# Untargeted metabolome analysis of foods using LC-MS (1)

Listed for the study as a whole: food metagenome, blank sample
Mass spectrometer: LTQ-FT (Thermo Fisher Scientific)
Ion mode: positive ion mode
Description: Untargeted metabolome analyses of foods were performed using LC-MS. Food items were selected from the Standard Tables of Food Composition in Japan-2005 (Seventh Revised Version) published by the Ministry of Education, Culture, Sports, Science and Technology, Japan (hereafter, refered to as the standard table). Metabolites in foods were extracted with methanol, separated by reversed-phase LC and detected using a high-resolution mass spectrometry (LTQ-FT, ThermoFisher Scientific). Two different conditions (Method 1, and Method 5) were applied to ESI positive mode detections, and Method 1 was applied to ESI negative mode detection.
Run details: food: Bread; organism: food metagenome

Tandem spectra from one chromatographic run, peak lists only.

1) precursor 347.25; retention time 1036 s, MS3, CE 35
peak_mz:
185.0112
Relative intensity:
100

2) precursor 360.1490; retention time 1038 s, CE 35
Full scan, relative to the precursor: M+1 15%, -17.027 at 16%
peak_mz:
342.9922 342.0746 324.9857 288.8561 162.9460
Relative intensity:
7 9 100 3 3

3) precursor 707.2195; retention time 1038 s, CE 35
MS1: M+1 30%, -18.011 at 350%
peak_mz:
699.3714 365.2440
Relative intensity:
3 100

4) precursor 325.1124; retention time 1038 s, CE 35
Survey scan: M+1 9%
peak_mz:
288.8868 271.0104 269.2199 268.1279 212.0678 162.8174
Relative intensity:
14 3 29 100 4 2

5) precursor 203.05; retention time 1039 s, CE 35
peak_mz:
186.1172 184.9669 175.0403 173.1266 166.9644 162.1998 161.0948 158.1163 156.9322 146.9579 142.8347 128.9443 117.0773 112.8562
Relative intensity:
4 100 8 6 8 5 3 3 15 2 10 3 8 24

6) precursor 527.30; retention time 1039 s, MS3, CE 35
peak_mz:
467.4908 366.3273 365.2569 347.2117
Relative intensity:
3 3 100 17

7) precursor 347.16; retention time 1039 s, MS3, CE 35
peak_mz:
330.0583 185.0099
Relative intensity:
3 100

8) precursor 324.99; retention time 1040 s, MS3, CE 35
peak_mz:
306.8560 288.9975 270.8376 253.3004 246.8781 235.2795 228.7087 164.6275 162.8557 144.9148 126.8704
Relative intensity:
3 53 34 11 2 5 14 4 100 15 34

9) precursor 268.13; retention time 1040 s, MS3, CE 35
peak_mz:
252.1811 212.0895
Relative intensity:
6 100

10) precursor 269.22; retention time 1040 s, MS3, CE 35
peak_mz:
253.0469 213.1435 212.0331 74.5917
Relative intensity:
3 100 27 2

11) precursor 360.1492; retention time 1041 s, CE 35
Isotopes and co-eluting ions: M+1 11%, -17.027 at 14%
peak_mz:
343.0942 342.3499 324.9944 288.9308 162.9564
Relative intensity:
2 13 100 3 3

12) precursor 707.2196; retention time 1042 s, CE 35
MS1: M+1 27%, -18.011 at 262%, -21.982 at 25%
peak_mz:
689.3716 615.3524 609.1944 581.4116 544.3491 407.4401 365.1498
Relative intensity:
2 3 2 2 5 2 100

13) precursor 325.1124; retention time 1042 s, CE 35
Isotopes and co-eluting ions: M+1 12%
peak_mz:
288.8947 270.9427 269.2383 268.1470 212.1982
Relative intensity:
10 3 29 100 2

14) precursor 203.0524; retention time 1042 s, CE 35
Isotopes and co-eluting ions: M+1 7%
peak_mz:
191.0348 184.9978 175.0386 172.8259 167.0415 157.0719 155.0194 143.1008 127.1577 112.9203
Relative intensity:
4 100 25 5 6 21 2 29 4 26

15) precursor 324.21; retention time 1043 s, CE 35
peak_mz:
268.1323 212.0788
Relative intensity:
100 3

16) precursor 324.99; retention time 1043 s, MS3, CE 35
peak_mz:
306.9656 288.7872 270.8732 252.8593 180.5715 162.8720 144.6698 126.9526
Relative intensity:
11 43 67 15 3 100 20 16

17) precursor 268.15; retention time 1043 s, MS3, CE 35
peak_mz:
252.2399 212.0864
Relative intensity:
9 100

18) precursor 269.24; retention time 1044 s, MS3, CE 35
peak_mz:
253.1897 225.0481 213.1612 212.0751 166.9816
Relative intensity:
2 8 100 49 5

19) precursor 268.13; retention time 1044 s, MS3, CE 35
peak_mz:
252.2073 212.0313
Relative intensity:
8 100

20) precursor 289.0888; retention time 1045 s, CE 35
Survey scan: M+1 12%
peak_mz:
280.0555 271.1423 189.0755 171.0491 162.8650 144.9266
Relative intensity:
25 70 100 6 2 2

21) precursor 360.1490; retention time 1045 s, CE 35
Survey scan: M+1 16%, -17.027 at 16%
peak_mz:
342.9041 342.0949 341.2964 325.0160 288.8807 162.8607
Relative intensity:
7 7 3 100 3 3

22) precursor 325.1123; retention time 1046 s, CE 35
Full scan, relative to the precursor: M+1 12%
peak_mz:
288.7884 270.9350 269.1557 268.1674 212.0862
Relative intensity:
12 4 27 100 2

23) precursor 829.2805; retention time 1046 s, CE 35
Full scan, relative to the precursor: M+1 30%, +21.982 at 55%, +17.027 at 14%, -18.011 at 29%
peak_mz:
811.4437 772.2302 765.3611 757.0903 755.1216 711.5140 689.1812 551.6832 488.9041
Relative intensity:
21 37 100 23 58 69 59 39 25

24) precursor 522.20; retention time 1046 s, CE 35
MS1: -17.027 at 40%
peak_mz:
504.6146 503.2795 501.8016 486.6931 462.0161 433.4151 407.3892 389.9529 377.6647 376.3645 361.2915 343.3705 324.8195 271.0495
Relative intensity:
8 5 6 78 9 3 11 11 12 9 5 5 100 5

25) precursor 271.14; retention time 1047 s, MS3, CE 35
peak_mz:
261.7571 252.8958 243.3430 225.3034 222.9662 217.2287 189.9488 184.4119 151.2597 144.8718
Relative intensity:
73 100 30 21 27 83 23 30 73 92

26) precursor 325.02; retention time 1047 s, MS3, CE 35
peak_mz:
307.2812 289.0235 270.7366 246.8418 204.6377 162.8602 145.0210 126.9018 99.4248
Relative intensity:
8 73 91 7 4 100 74 7 11

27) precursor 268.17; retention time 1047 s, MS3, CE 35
peak_mz:
252.2604 212.0932
Relative intensity:
5 100

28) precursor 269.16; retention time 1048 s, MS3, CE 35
peak_mz:
254.1412 253.1356 213.0342 212.0582 184.0302
Relative intensity:
5 22 100 37 3

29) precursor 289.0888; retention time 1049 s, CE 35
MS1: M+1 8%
peak_mz:
280.0343 271.0910 199.0315 189.0873 171.0889 144.9185 127.0161
Relative intensity:
29 80 4 100 3 2 3

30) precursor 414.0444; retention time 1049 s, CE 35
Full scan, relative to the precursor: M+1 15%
peak_mz:
395.9962 324.0917 321.3953 306.0746 302.2597 301.0982 294.0578
Relative intensity:
19 100 2 2 5 24 28
